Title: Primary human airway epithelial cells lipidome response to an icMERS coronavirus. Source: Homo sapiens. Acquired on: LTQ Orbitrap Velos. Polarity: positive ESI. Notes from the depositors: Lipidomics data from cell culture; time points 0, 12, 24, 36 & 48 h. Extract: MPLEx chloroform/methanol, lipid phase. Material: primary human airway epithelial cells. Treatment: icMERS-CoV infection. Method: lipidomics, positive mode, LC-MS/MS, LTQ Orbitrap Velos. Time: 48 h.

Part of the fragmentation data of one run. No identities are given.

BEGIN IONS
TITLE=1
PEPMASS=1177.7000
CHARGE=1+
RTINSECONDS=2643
723.5507 4
724.5545 6
884.6027 15
885.6056 43
886.6080 100
1133.7122 16
END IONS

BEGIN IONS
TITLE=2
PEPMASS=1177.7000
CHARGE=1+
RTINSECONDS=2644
884.7635 18
885.7725 47
886.7223 100
1159.7982 6
END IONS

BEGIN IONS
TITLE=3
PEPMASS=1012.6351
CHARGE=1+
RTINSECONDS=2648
508.7405 23
526.6131 29
573.5709 10
640.4948 10
648.7358 9
678.1396 12
686.6860 12
688.7725 10
714.0398 10
733.5626 10
782.6924 10
789.7312 14
802.9098 7
812.7008 8
816.5745 12
825.4885 14
850.7120 15
884.7214 37
892.5172 24
922.9402 8
925.0659 13
927.7006 15
936.7660 8
952.7095 13
953.9767 29
956.4709 16
994.7499 100
995.7458 29
END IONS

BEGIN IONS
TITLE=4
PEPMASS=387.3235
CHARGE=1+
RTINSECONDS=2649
173.0260 8
201.0812 100
201.8017 6
217.1866 6
219.0750 12
243.1615 9
331.1697 9
352.3285 13
369.3344 20
370.3176 22
END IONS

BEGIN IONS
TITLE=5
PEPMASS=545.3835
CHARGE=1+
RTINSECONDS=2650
193.1212 6
208.1029 5
264.3228 6
311.1958 4
343.3206 5
353.2669 4
366.3082 6
415.3487 7
418.9332 6
426.9758 4
433.3430 6
442.4261 6
461.4655 6
471.3872 15
482.4340 7
485.2976 11
487.3646 11
489.4310 31
499.5681 9
500.3723 18
501.2859 6
509.5056 8
510.2337 10
513.4600 8
515.3642 8
526.5507 19
527.4747 100
528.4313 32
END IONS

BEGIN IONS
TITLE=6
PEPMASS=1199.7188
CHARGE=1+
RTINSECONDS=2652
132.9864 6
336.0644 100
337.0677 39
338.0693 14
706.5510 3
884.6001 6
885.6041 17
886.6082 41
1181.6764 13
END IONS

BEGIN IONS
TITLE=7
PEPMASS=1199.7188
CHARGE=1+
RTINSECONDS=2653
336.0651 5
884.7543 5
885.7141 14
886.6910 28
1181.7726 100
1182.6465 4
END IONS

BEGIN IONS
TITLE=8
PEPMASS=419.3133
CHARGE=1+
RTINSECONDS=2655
85.0783 10
127.0703 33
149.0096 16
275.0723 100
275.7548 4
293.1985 16
401.4546 5
END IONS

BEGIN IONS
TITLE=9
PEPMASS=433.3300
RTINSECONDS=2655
98.9836 100
107.9837 4
109.0989 6
135.1438 3
139.0393 4
149.0224 32
156.1281 4
172.8313 3
181.7818 4
208.1099 4
208.9516 7
210.9492 11
220.2737 3
225.8661 4
241.0844 4
326.3320 4
369.6501 4
377.2082 6
378.8341 4
402.3134 5
411.8715 3
END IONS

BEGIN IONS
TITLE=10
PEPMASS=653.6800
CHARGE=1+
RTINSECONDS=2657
326.3769 63
327.3657 100
328.3596 58
595.4565 3
597.4464 4
635.4516 11
636.5425 11
END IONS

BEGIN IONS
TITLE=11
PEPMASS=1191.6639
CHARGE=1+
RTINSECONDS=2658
170.9956 5
261.0265 100
279.0371 30
321.0474 16
380.2447 14
392.2460 4
440.2659 3
542.2964 63
900.5758 80
1147.6760 7
1173.6508 3
1191.6614 10
END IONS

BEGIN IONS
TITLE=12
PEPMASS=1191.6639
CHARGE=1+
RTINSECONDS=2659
542.3451 19
780.6776 4
882.7250 4
900.6697 100
1173.7493 11
END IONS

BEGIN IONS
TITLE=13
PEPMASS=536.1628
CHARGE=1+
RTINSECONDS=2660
147.0646 3
149.0440 50
167.0544 14
221.0829 11
223.0622 10
225.0417 4
239.0934 7
281.0495 60
299.0600 100
326.9633 5
341.0156 9
344.9742 19
359.0264 15
415.0340 45
END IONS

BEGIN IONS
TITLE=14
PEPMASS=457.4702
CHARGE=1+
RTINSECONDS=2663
203.1421 9
219.1934 6
229.1605 8
271.1331 8
299.2606 6
325.2455 13
335.3784 5
337.2908 30
338.3478 7
359.2317 55
360.2405 11
372.1685 5
381.0610 10
383.3629 9
397.3513 24
398.3839 7
399.3612 37
400.1193 7
401.2116 29
411.3612 6
412.9446 7
421.3560 9
423.2731 6
426.7939 6
438.6924 8
439.4315 100
440.3582 35
441.3079 11
END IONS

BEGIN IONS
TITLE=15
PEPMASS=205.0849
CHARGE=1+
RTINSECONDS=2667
105.9160 49
106.0078 43
109.1004 51
121.1001 71
135.1159 82
137.9499 49
149.1307 100
163.0747 96
163.1095 66
166.8783 51
187.1102 84
END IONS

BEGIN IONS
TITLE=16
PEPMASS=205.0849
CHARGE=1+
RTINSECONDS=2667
101.9829 5
107.0808 3
113.0618 7
127.1066 7
133.1348 19
145.1859 25
149.0719 100
161.1850 17
164.1158 16
169.2041 8
177.1393 20
188.2052 22
197.9529 4
202.1222 6
END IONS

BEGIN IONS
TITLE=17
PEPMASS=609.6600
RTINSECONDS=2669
149.0439 23
167.0543 6
221.0828 30
225.0419 4
239.0934 18
266.9970 6
281.0494 17
285.0077 45
299.0599 28
344.9745 7
355.0676 100
400.9823 12
415.0335 9
418.9920 9
END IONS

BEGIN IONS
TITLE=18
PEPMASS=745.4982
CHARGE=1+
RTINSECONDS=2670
105.0329 3
117.0691 22
120.9652 11
184.0721 100
185.0757 11
286.2446 3
311.2589 5
312.2568 4
313.2852 3
314.2737 3
339.2849 3
340.2900 4
406.2001 4
463.2152 7
604.5318 5
END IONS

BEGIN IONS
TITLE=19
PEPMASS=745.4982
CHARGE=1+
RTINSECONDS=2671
184.0611 34
239.0498 18
309.2463 10
311.2906 5
339.3939 12
405.2608 18
406.2943 17
431.2396 11
432.2878 18
433.1955 24
434.2656 22
435.2866 12
459.3304 16
460.2770 26
461.3319 22
463.3679 8
493.0887 7
551.3544 6
573.4984 10
604.5345 100
625.5052 6
647.6813 10
669.4127 6
685.6268 16
686.6064 9
687.5533 11
727.5586 79
728.6541 21
END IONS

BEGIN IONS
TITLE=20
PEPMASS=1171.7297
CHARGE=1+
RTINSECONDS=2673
512.6039 18
545.0512 34
576.7727 19
613.6101 24
687.5278 24
690.6189 15
711.5552 19
793.4402 21
817.6418 30
831.3901 24
841.6979 31
843.7039 12
873.6914 30
880.7733 19
897.9597 11
911.6870 9
952.5339 12
1006.9973 23
1026.5607 24
1031.0232 29
1035.5706 16
1067.6331 40
1087.3291 19
1117.7179 24
1127.7577 7
1140.7499 23
1154.0142 100
1162.6603 40
END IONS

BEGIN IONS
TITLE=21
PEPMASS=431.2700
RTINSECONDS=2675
208.9442 3
314.3571 10
318.9330 11
320.9096 18
343.0644 12
375.2532 100
413.2931 10
END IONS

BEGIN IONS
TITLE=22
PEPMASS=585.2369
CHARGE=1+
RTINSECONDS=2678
211.1891 23
283.2190 3
284.3376 5
313.3718 4
325.2757 3
339.9141 19
371.3047 9
372.3600 4
427.2616 4
482.5339 3
497.4305 3
524.5079 4
525.3076 4
526.6368 4
527.4147 7
528.5165 5
529.4869 3
549.2997 5
550.3551 3
566.5146 22
567.6265 100
568.3077 92
END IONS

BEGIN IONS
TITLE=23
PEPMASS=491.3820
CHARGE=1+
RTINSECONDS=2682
123.1278 4
151.0912 4
207.2420 4
235.1649 4
239.1122 6
252.2607 9
265.3054 5
317.2754 3
321.2721 5
353.3014 4
365.2750 4
372.3636 5
391.4054 5
403.2103 6
412.3182 4
415.3443 4
417.3621 4
431.4438 15
433.3867 17
434.4333 12
435.2665 13
445.4205 11
447.4400 5
449.3658 4
455.4314 12
473.4428 100
474.3558 12
482.9285 9
END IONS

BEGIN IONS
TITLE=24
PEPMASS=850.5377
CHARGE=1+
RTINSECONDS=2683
193.1447 22
207.1417 12
297.3311 18
309.1813 12
313.2892 21
325.2843 15
326.3807 14
399.3167 27
400.2889 22
401.3989 65
402.3030 56
521.3200 16
522.4790 19
566.3352 14
608.5297 33
609.5463 34
610.5397 42
626.5248 13
665.6979 16
727.1801 13
728.5059 100
730.6034 48
763.6451 79
765.7241 65
791.7302 29
792.6257 19
832.8395 25
833.6639 12
END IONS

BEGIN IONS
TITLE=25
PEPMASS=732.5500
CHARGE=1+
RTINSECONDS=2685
184.0173 100
547.4915 20
591.6442 13
672.6627 5
673.5779 13
674.5625 5
713.7731 3
714.7758 13
715.6564 10
END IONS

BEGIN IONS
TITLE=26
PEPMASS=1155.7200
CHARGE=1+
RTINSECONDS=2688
294.1034 16
365.2134 29
470.9885 39
490.0965 33
606.7706 52
719.7888 37
754.7030 68
802.2061 21
816.9854 34
817.6948 39
827.5044 21
828.7976 13
833.4761 43
839.6675 45
854.7498 22
864.4716 32
953.7412 11
1025.8303 22
1067.5273 18
1068.7795 52
1081.7368 18
1083.7581 25
1095.9944 100
1112.3442 43
1138.7386 83
1146.4279 20
END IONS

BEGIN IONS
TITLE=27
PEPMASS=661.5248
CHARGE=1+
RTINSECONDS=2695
184.0249 100
643.5760 17
END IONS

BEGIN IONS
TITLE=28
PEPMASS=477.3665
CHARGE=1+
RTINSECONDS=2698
193.1477 6
207.1460 3
221.0922 15
225.2360 3
365.4408 5
370.2981 3
389.3180 3
390.4525 3
403.3820 7
407.3769 3
417.3429 12
419.4786 18
420.4504 7
421.3644 16
433.4588 7
441.5428 14
443.3289 3
445.3316 10
459.5074 100
460.3638 59
468.9971 5
END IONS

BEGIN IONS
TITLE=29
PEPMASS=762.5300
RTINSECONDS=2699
184.0266 70
185.0195 13
186.1081 5
264.3240 4
283.1998 4
284.2438 4
431.2697 4
502.5948 11
505.3318 3
577.6033 100
578.3167 4
621.6086 3
702.7836 4
727.4811 3
744.0312 4
744.7450 28
745.5267 8
END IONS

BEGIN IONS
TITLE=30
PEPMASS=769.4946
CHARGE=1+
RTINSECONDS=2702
311.2552 6
339.2813 5
431.2414 93
459.2589 100
459.9766 4
751.5664 12
END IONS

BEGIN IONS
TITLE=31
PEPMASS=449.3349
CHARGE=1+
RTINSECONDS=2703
109.1117 4
221.2004 4
239.1561 4
309.3528 4
321.3063 4
325.3590 3
335.3572 3
349.3304 5
361.3671 4
365.2885 5
375.3408 10
377.4623 3
385.4041 4
389.2896 9
391.4161 12
392.2698 3
393.3540 13
403.4030 6
405.3846 3
407.4373 3
413.4505 13
417.2255 6
421.4640 4
431.4236 100
432.3422 16
433.2385 19
END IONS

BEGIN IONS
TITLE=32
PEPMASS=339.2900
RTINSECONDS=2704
81.1113 13
107.1396 3
111.1236 11
123.1370 12
125.0696 6
135.1068 18
149.1466 19
151.1495 8
163.1504 12
167.2186 6
171.1715 4
191.1948 8
209.2232 3
221.2350 4
227.2060 4
237.2133 4
241.2366 6
247.2982 45
249.2553 8
265.3182 100
267.2780 46
269.2589 4
279.2414 8
281.2184 7
283.2469 4
303.3496 11
321.3070 63
322.3471 27
END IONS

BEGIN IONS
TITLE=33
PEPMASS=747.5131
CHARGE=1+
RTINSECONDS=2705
184.0722 100
185.0757 13
463.2173 7
END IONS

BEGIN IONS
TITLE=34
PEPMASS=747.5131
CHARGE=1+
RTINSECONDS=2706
184.0020 100
185.0298 24
311.3015 64
328.2808 6
339.3073 54
419.5056 10
463.3140 19
465.3608 11
521.4253 6
547.3041 7
605.9763 8
606.8341 35
611.5078 9
617.5255 12
627.8616 9
643.5849 6
649.8352 25
660.5439 7
662.4517 6
671.6410 7
687.6670 11
688.5911 6
689.7521 11
704.6108 8
711.6381 27
729.5735 90
730.6775 31
738.6561 6
END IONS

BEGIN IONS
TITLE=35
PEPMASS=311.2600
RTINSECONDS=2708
81.0846 19
83.0962 16
95.0993 22
105.0300 5
107.0464 11
109.0868 17
111.1275 9
121.0784 29
123.0685 27
125.1432 9
135.0851 40
138.9849 8
149.0913 23
151.0965 8
153.1478 5
163.1831 21
165.1160 6
177.1825 8
181.2051 9
205.1637 12
207.1697 20
219.1990 78
233.1639 27
237.2106 100
238.2765 6
255.2760 5
269.2838 5
293.2752 33
END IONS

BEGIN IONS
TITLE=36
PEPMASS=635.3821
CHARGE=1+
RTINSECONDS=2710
457.2921 30
513.3333 10
523.3111 5
579.4052 100
END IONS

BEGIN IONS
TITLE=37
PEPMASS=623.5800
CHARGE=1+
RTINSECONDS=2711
285.0289 5
286.2128 100
319.3500 3
337.2460 6
339.3526 8
339.9992 3
361.2068 5
428.8886 4
491.0514 3
500.4585 3
503.4384 5
525.5762 3
535.4720 5
545.5443 4
547.5349 45
549.5003 6
563.5468 6
564.7234 4
565.6460 5
567.3620 23
588.4295 4
591.4872 3
605.5767 42
606.4894 13
615.2695 11
END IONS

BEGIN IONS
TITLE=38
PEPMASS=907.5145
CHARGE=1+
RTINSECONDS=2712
355.1483 9
429.1976 26
430.2333 18
504.3333 13
566.3318 9
587.3971 8
625.3063 10
647.6024 13
675.5210 8
719.4075 11
721.4036 10
747.5864 8
749.5636 17
765.5945 10
777.5339 10
791.5303 15
793.5615 8
806.7008 11
809.6252 20
822.6901 31
844.7139 9
847.5253 18
848.7383 14
849.6857 8
861.7135 26
871.1322 13
889.6320 100
890.5415 22
END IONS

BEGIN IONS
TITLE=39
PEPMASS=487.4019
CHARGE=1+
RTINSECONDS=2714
356.3715 5
375.2201 7
431.3143 100
469.4015 10
470.3343 8
471.4032 3
END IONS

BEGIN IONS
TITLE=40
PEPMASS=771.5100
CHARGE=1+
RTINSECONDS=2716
120.9653 100
122.9695 8
135.1157 3
184.0722 40
185.0765 4
195.0019 12
311.2558 57
312.2595 69
313.2624 34
333.2379 9
334.2413 7
335.2452 4
339.2871 52
340.2907 67
341.2935 46
361.2682 6
362.2719 9
363.2755 5
431.2143 36
432.2180 54
433.2198 37
459.2451 27
460.2489 50
461.2514 38
525.4658 3
543.4754 6
599.4998 23
673.5394 4
END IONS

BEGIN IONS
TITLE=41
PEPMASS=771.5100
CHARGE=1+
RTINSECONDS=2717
311.2838 6
312.2557 5
313.2110 5
333.2683 4
339.3387 6
340.3662 5
341.3993 3
431.2430 59
432.2520 93
433.2351 68
459.2682 50
460.2834 100
461.3057 87
599.5540 33
617.5430 5
630.6970 4
673.7091 21
679.5643 7
697.6632 7
712.5667 6
713.6145 6
715.6904 5
735.6326 4
753.6010 98
754.4442 3
END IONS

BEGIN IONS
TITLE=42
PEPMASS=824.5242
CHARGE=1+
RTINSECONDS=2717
118.8865 3
162.9550 4
167.9742 3
184.0721 100
207.9958 5
309.1810 3
534.3028 3
641.5001 10
706.7638 4
709.5571 11
END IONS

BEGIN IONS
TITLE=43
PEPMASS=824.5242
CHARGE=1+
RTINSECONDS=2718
184.0455 15
446.2688 6
447.4107 10
467.2788 7
470.2665 7
479.3872 6
496.1914 9
499.4064 7
589.4714 7
639.6311 13
666.5504 6
683.7581 11
684.4476 10
709.7731 17
723.7100 8
726.7445 13
737.5125 13
750.5758 16
754.0623 8
754.9333 6
764.8330 17
765.5525 100
766.6196 35
780.5164 7
789.3715 6
790.6985 13
806.5526 70
807.5519 35
END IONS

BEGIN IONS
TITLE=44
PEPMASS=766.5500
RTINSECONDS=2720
112.8525 4
117.8553 4
131.0689 5
132.1372 29
133.0852 30
164.0074 6
177.1104 9
184.0721 100
247.2018 14
247.7278 4
284.3300 7
291.2306 17
300.2832 4
360.3867 4
488.5033 5
590.3711 4
602.3298 5
625.5092 12
END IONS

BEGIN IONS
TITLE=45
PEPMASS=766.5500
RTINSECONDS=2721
184.1495 16
309.2693 6
390.3666 6
429.3246 33
436.4748 8
441.2942 4
459.3355 36
485.4457 7
583.5913 4
607.5603 9
608.5278 4
625.7277 26
634.7449 5
635.5989 4
636.4579 5
642.7574 4
666.6371 7
668.7897 12
676.7577 4
690.5789 4
707.7114 16
708.5656 10
723.4872 10
731.6023 5
747.7101 4
748.7014 57
749.5337 100
750.5021 5
END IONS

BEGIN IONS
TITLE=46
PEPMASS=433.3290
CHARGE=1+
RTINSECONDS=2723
85.0867 49
99.1325 22
127.0625 85
141.1073 70
149.0804 5
275.0558 100
289.1666 82
293.1169 56
307.2610 39
319.1685 3
320.9185 26
322.9218 9
335.3557 5
345.1604 5
415.3985 21
416.3972 7
END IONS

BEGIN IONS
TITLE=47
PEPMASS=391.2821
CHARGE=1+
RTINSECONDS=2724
71.1029 14
113.0788 29
149.0424 87
167.0327 19
261.1251 17
279.1505 100
335.2331 3
363.3026 5
373.4044 7
END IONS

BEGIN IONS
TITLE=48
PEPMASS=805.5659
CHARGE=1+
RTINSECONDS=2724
95.0850 5
120.9653 36
184.0720 17
195.0019 4
265.0072 4
283.0171 100
309.2404 3
325.2714 33
337.2709 14
347.2544 4
349.2722 14
361.2710 30
371.2521 9
383.2525 23
429.2001 3
445.2294 21
457.2289 11
469.2296 18
479.1929 3
481.2294 34
523.4688 25
END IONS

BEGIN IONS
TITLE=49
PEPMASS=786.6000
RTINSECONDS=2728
184.0243 100
429.2735 7
430.2393 5
447.1949 23
448.2258 19
457.3296 7
458.3141 8
475.2617 27
476.2860 25
504.4054 3
522.4572 4
601.6600 11
768.5690 17
END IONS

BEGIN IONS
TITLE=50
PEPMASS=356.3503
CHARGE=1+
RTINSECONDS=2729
240.2796 2
267.0773 4
268.0812 7
268.9812 3
296.2591 3
300.3423 4
311.3537 3
312.2971 2
326.3622 15
338.3705 27
339.3348 72
356.3477 100
END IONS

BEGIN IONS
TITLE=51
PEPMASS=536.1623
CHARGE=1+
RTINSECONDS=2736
147.0648 4
149.0440 67
167.0545 18
221.0828 11
223.0622 9
225.0415 8
239.0932 7
281.0495 60
299.0600 100
326.9637 9
341.0157 7
344.9741 33
359.0264 14
415.0340 19
END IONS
